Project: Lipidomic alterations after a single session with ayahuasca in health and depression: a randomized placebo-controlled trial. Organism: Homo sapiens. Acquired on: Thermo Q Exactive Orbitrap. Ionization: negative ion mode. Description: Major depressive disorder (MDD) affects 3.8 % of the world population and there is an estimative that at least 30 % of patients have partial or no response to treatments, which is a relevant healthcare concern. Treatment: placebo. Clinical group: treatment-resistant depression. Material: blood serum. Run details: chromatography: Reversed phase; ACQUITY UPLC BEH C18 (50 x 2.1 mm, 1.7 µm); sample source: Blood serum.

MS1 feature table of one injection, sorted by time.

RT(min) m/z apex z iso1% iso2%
13.35 319.034 2.6e5 - - -
13.35 459.260 1.9e5 - - -
13.36 424.952 4.0e5 - - -
13.36 208.935 3.4e5 - - -
13.36 516.951 2.8e5 - - -
13.36 196.951 2.5e5 - - -
13.36 550.920 2.4e5 - - -
13.37 351.016 3.6e5 - - -
13.37 188.972 3.3e5 - - -
13.37 187.098 2.2e5 - - -
13.37 340.987 1.7e5 - - -
13.38 217.090 4.1e5 - - -
13.38 129.976 3.6e5 - - -
13.38 198.113 3.0e5 - - -
13.38 592.920 2.8e5 - - -
13.38 183.033 2.5e5 - - -
13.38 270.975 2.3e5 - - -
13.38 449.098 1.8e5 - - -
13.38 412.950 1.6e5 - - -
13.39 558.987 4.6e5 - - -
13.39 209.004 3.6e5 - - -
13.39 385.002 3.3e5 - - -
13.39 510.967 2.6e5 - - -
13.39 220.981 2.5e5 - - -
13.39 403.234 2.2e5 - - -
13.39 452.940 1.9e5 - - -
13.39 467.005 1.9e5 - - -
13.39 428.964 1.8e5 - - -
13.39 283.155 1.8e5 - - -
13.39 148.970 1.7e5 - - -
13.41 509.005 3.7e5 - - -
13.41 580.970 3.6e5 - - -
13.41 352.978 3.5e5 - - -
13.41 462.969 3.0e5 - - -
13.41 256.946 2.7e5 - - -
13.41 560.988 2.6e5 - - -
13.41 395.982 2.1e5 - - -
13.41 516.984 1.8e5 - - -
13.42 498.966 4.5e5 - - -
13.42 508.937 2.9e5 - - -
13.42 206.980 2.7e5 - - -
13.42 328.884 2.6e5 - - -
13.42 386.983 2.6e5 - - -
13.42 409.163 2.5e5 - - -
13.42 692.998 2.4e5 - - -
13.42 785.008 2.3e5 - - -
13.43 518.966 4.5e5 - - -
13.43 416.973 3.8e5 - - -
13.43 510.918 3.5e5 - - -
13.43 361.989 3.2e5 - - -
13.43 285.994 3.2e5 - - -
13.43 750.908 3.0e5 - - -
13.43 255.949 2.5e5 - - -
13.43 634.973 2.1e5 - - -
13.44 554.972 4.3e5 - - -
13.44 688.988 4.1e5 - - -
13.44 830.921 3.9e5 - - -
13.44 344.038 3.4e5 - - -
13.44 213.077 3.4e5 - - -
13.44 738.960 3.3e5 - - -
13.44 832.912 3.2e5 - - -
13.44 336.967 3.1e5 - - -
13.44 570.925 2.5e5 - - -
13.44 433.019 2.5e5 - - -
13.44 630.958 1.7e5 - - -
13.46 590.939 4.0e5 - - -
13.46 535.956 3.9e5 - - -
13.46 617.959 3.8e5 - - -
13.46 819.594 3.6e5 - - -
13.46 189.979 3.4e5 - - -
13.46 502.988 3.0e5 - - -
13.46 276.931 2.6e5 - - -
13.46 764.975 2.6e5 - - -
13.46 421.051 2.6e5 - - -
13.46 636.975 2.5e5 - - -
13.46 758.957 1.8e5 - - -
13.47 748.919 4.0e5 - - -
13.47 363.007 3.7e5 - - -
13.47 450.198 3.1e5 - - -
13.47 687.572 3.0e5 - - -
13.47 352.918 2.8e5 - - -
13.47 820.963 2.4e5 - - -
13.47 640.980 2.0e5 - - -
13.48 542.991 3.2e5 - - -
13.48 618.977 3.2e5 - - -
13.48 478.229 2.6e5 - - -
13.48 216.969 2.3e5 - - -
13.48 382.981 2.2e5 - - -
13.48 467.205 2.1e5 - - -
13.48 666.918 1.9e5 - - -
13.48 131.071 1.9e5 - - -
13.48 141.009 1.5e5 - - -
13.49 814.943 3.7e5 - - -
13.49 425.040 3.4e5 - - -
13.49 157.035 3.3e5 - - -
13.49 912.920 2.3e5 - - -
13.49 583.029 2.2e5 - - -
13.50 345.034 4.0e5 - - -
13.50 494.224 2.6e5 - - -
13.50 399.238 1.4e5 - - -
13.50 427.233 1.4e5 - - -
13.51 231.087 3.6e5 - - -
13.51 219.999 3.1e5 - - -
13.51 375.166 2.5e5 - - -
13.51 379.988 2.4e5 - - -
13.51 317.197 2.3e5 - - -
13.51 778.587 2.3e5 - - -
13.51 429.213 2.1e5 - - -
13.51 236.971 1.9e5 - - -
13.51 514.305 1.9e5 - - -
13.51 422.935 1.7e5 - - -
13.51 306.026 1.6e5 - - -
13.53 423.179 2.6e5 - - -
13.53 377.989 2.2e5 - - -
13.53 218.043 2.2e5 - - -
13.53 188.005 1.9e5 - - -
13.53 287.114 1.8e5 - - -
13.53 343.176 1.7e5 - - -
13.53 371.171 1.7e5 - - -
13.53 172.142 1.6e5 - - -
13.53 253.217 1.6e5 - - -
13.53 385.187 1.3e5 - - -
13.54 389.291 1.8e5 - - -
13.54 127.996 1.6e5 - - -
13.55 489.270 2.6e5 - - -
13.55 450.199 2.2e5 - - -
13.55 365.137 2.1e5 - - -
13.55 493.339 1.6e5 - - -
13.55 100.934 1.4e5 - - -
13.56 773.977 3.3e5 - - -
13.56 227.165 2.9e5 - - -
13.56 389.218 2.6e5 - - -
13.56 359.171 2.3e5 - - -
13.56 536.271 2.3e5 - - -
13.56 779.993 2.0e5 - - -
13.56 449.098 1.8e5 - - -
13.56 630.958 1.8e5 - - -
13.56 403.269 1.7e5 - - -
13.56 496.240 1.6e5 - - -
13.56 379.198 1.4e5 - - -
13.56 375.239 1.4e5 - - -
13.58 347.171 2.3e5 - - -
13.58 403.233 2.0e5 - - -
13.58 241.181 1.6e5 - - -
13.58 232.979 1.6e5 - - -
13.58 367.153 1.5e5 - - -
13.59 429.249 2.6e5 - - -
13.59 239.129 2.3e5 - - -
13.59 255.124 1.7e5 - - -
13.59 359.207 1.6e5 - - -
13.59 461.276 1.6e5 - - -
13.59 505.265 1.6e5 - - -
13.59 113.024 1.0e5 - - -
13.60 234.976 4.5e5 - - -
13.60 473.275 4.0e5 - - -
13.60 431.228 3.5e5 - - -
13.60 445.244 3.2e5 - - -
13.60 459.260 3.2e5 - - -
13.60 475.255 3.1e5 - - -
13.60 547.312 3.1e5 - - -
13.60 531.317 3.1e5 - - -
13.60 457.281 2.9e5 - - -
13.60 433.244 2.7e5 - - -
13.60 417.249 2.7e5 - - -
13.60 113.061 2.6e5 - - -
13.60 375.202 2.6e5 - - -
13.60 552.266 2.5e5 - - -
13.60 473.239 2.4e5 - - -
13.60 315.145 2.2e5 - - -
13.60 457.244 2.1e5 - - -
13.60 487.254 2.1e5 - - -
13.60 503.286 2.1e5 - - -
13.60 245.103 2.0e5 - - -
13.60 361.980 2.0e5 - - -
13.60 433.208 1.9e5 - - -
13.60 445.208 1.9e5 - - -
13.60 487.291 1.9e5 - - -
13.60 391.234 1.6e5 - - -
13.60 508.239 1.6e5 - - -
13.60 550.286 1.6e5 - - -
13.60 415.197 1.5e5 - - -
13.61 543.282 1.9e5 - - -
13.61 477.270 1.9e5 - - -
13.61 419.229 1.5e5 - - -
13.61 289.129 1.3e5 - - -
13.63 399.203 1.2e5 - - -
13.63 227.092 1.0e5 - - -
13.63 267.124 8.7e4 - - -
13.64 383.014 1.8e5 - - -
13.64 204.993 1.6e5 - - -
13.64 137.024 1.5e5 - - -
13.64 275.150 1.5e5 - - -
13.64 379.055 1.2e5 - - -
13.65 131.071 1.8e5 - - -
13.65 385.223 1.4e5 - - -
13.65 301.129 1.2e5 - - -
13.66 136.863 2.7e5 - - -
13.66 125.900 2.5e5 - - -
13.66 117.056 2.0e5 - - -
13.66 327.145 1.8e5 - - -
